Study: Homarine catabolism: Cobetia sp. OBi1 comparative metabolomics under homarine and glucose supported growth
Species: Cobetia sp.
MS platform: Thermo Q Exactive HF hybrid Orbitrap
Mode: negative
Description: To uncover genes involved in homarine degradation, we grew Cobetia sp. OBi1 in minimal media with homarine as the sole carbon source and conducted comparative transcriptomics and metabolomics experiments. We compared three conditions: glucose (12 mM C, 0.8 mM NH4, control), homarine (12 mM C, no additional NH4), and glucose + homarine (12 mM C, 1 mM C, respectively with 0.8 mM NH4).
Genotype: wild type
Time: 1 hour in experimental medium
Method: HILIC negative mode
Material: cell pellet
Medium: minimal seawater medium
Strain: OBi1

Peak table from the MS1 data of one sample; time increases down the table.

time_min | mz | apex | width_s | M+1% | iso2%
13.05 | 311.086 | 4.0e4 | 7 | - | -
13.07 | 141.066 | 2.6e5 | 3 | - | -
13.07 | 267.072 | 2.5e5 | 3 | - | -
13.07 | 61.017 | 1.4e5 | 5 | - | -
13.07 | 111.019 | 1.1e5 | 20 | - | -
13.07 | 125.035 | 9.8e4 | 17 | - | -
13.07 | 133.059 | 5.8e4 | 18 | - | -
13.07 | 286.912 | 4.9e4 | 11 | - | -
13.07 | 191.093 | 4.6e4 | 28 | - | -
13.07 | 200.094 | 3.8e4 | 15 | - | -
13.07 | 143.070 | 3.1e4 | 51 | - | -
13.09 | 131.035 | 2.9e5 | 4 | - | -
13.09 | 82.029 | 2.8e5 | 7 | - | -
13.09 | 148.051 | 2.7e5 | 13 | - | -
13.09 | 122.035 | 2.5e5 | 9 | - | -
13.09 | 134.035 | 2.3e5 | 15 | - | -
13.09 | 81.045 | 2.3e5 | 16 | - | -
13.09 | 163.062 | 2.2e5 | 15 | - | -
13.09 | 95.024 | 2.1e5 | 15 | - | -
13.09 | 130.040 | 2.0e5 | 4 | - | -
13.09 | 111.055 | 2.0e5 | 15 | - | -
13.09 | 118.040 | 2.0e5 | 15 | - | -
13.09 | 99.019 | 2.0e5 | 18 | - | -
13.09 | 121.051 | 1.9e5 | 18 | - | -
13.09 | 133.051 | 1.8e5 | 5 | - | -
13.09 | 107.024 | 1.7e5 | 13 | - | -
13.09 | 66.009 | 1.6e5 | 5 | - | -
13.09 | 171.067 | 1.6e5 | 26 | 14 | -
13.09 | 124.051 | 1.5e5 | 14 | - | -
13.09 | 159.067 | 1.4e5 | 14 | - | -
13.09 | 93.008 | 1.4e5 | 5 | - | -
13.09 | 65.997 | 1.3e5 | 9 | - | -
13.09 | 186.078 | 1.2e5 | 15 | - | -
13.09 | 138.066 | 1.2e5 | 14 | - | -
13.09 | 147.067 | 1.2e5 | 8 | - | -
13.09 | 175.062 | 1.2e5 | 10 | - | -
13.09 | 121.040 | 1.2e5 | 9 | - | -
13.09 | 189.078 | 1.2e5 | 9 | - | -
13.09 | 76.987 | 1.2e5 | 5 | - | -
13.09 | 76.003 | 1.2e5 | 6 | - | -
13.09 | 108.019 | 1.1e5 | 8 | - | -
13.09 | 69.008 | 1.1e5 | 6 | - | -
13.09 | 162.067 | 1.0e5 | 13 | - | -
13.09 | 177.077 | 9.6e4 | 13 | - | -
13.09 | 137.035 | 9.4e4 | 69 | - | -
13.09 | 94.004 | 8.8e4 | 6 | - | -
13.09 | 134.071 | 8.7e4 | 4 | - | -
13.09 | 147.029 | 8.4e4 | 6 | - | -
13.09 | 144.056 | 8.4e4 | 5 | - | -
13.09 | 172.062 | 8.3e4 | 9 | - | -
13.09 | 187.062 | 8.3e4 | 6 | - | -
13.09 | 96.056 | 7.9e4 | 22 | - | -
13.09 | 67.029 | 7.9e4 | 10 | - | -
13.09 | 116.024 | 7.8e4 | 6 | - | -
13.09 | 173.083 | 7.6e4 | 6 | - | -
13.09 | 104.024 | 7.3e4 | 6 | - | -
13.09 | 198.078 | 7.1e4 | 6 | - | -
13.09 | 166.061 | 6.6e4 | 11 | - | -
13.09 | 152.046 | 6.6e4 | 23 | - | -
13.09 | 212.877 | 6.5e4 | 17 | - | -
13.09 | 135.055 | 6.4e4 | 10 | - | -
13.09 | 160.051 | 6.4e4 | 16 | - | -
13.09 | 116.034 | 6.3e4 | 22 | - | -
13.09 | 202.073 | 6.2e4 | 12 | - | -
13.09 | 195.905 | 6.1e4 | 18 | - | -
13.09 | 146.035 | 5.5e4 | 19 | - | -
13.09 | 93.020 | 5.4e4 | 10 | - | -
13.09 | 68.024 | 5.2e4 | 25 | - | -
13.09 | 61.005 | 4.9e4 | 32 | - | -
13.09 | 179.056 | 4.8e4 | 19 | - | -
13.09 | 165.077 | 4.7e4 | 32 | - | -
13.09 | 156.996 | 4.5e4 | 14 | - | -
13.09 | 184.062 | 4.1e4 | 16 | - | -
13.09 | 120.019 | 4.1e4 | 16 | - | -
13.09 | 164.082 | 4.0e4 | 17 | - | -
13.09 | 162.078 | 4.0e4 | 21 | - | -
13.09 | 210.078 | 3.5e4 | 21 | - | -
13.09 | 61.009 | 3.5e4 | 17 | - | -
13.11 | 282.020 | 7.8e4 | 14 | - | -
13.11 | 84.019 | 6.0e4 | 7 | - | -
13.11 | 61.027 | 5.6e4 | 12 | - | -
13.11 | 140.965 | 5.5e4 | 57 | - | -
13.11 | 313.931 | 4.6e4 | 29 | - | -
13.11 | 94.962 | 3.4e4 | 56 | - | -
13.11 | 252.924 | 3.1e4 | 19 | - | -
13.12 | 140.046 | 4.4e4 | 39 | - | -
13.12 | 101.034 | 4.3e4 | 50 | - | -
13.12 | 134.972 | 4.2e4 | 17 | - | -
13.12 | 174.961 | 3.5e4 | 21 | - | -
13.12 | 221.154 | 3.3e4 | 6 | - | -
13.14 | 244.166 | 3.1e4 | 21 | - | -
13.16 | 173.046 | 8.1e4 | 15 | - | -
13.16 | 212.132 | 7.9e4 | 37 | - | -
13.16 | 190.073 | 6.6e4 | 16 | - | -
13.16 | 89.013 | 6.2e4 | 50 | - | -
13.16 | 587.030 | 5.5e4 | 12 | - | -
13.16 | 228.932 | 5.1e4 | 52 | - | -
13.16 | 150.030 | 4.4e4 | 28 | - | -
13.16 | 289.116 | 4.3e4 | 11 | - | -
13.16 | 111.008 | 4.3e4 | 14 | - | -
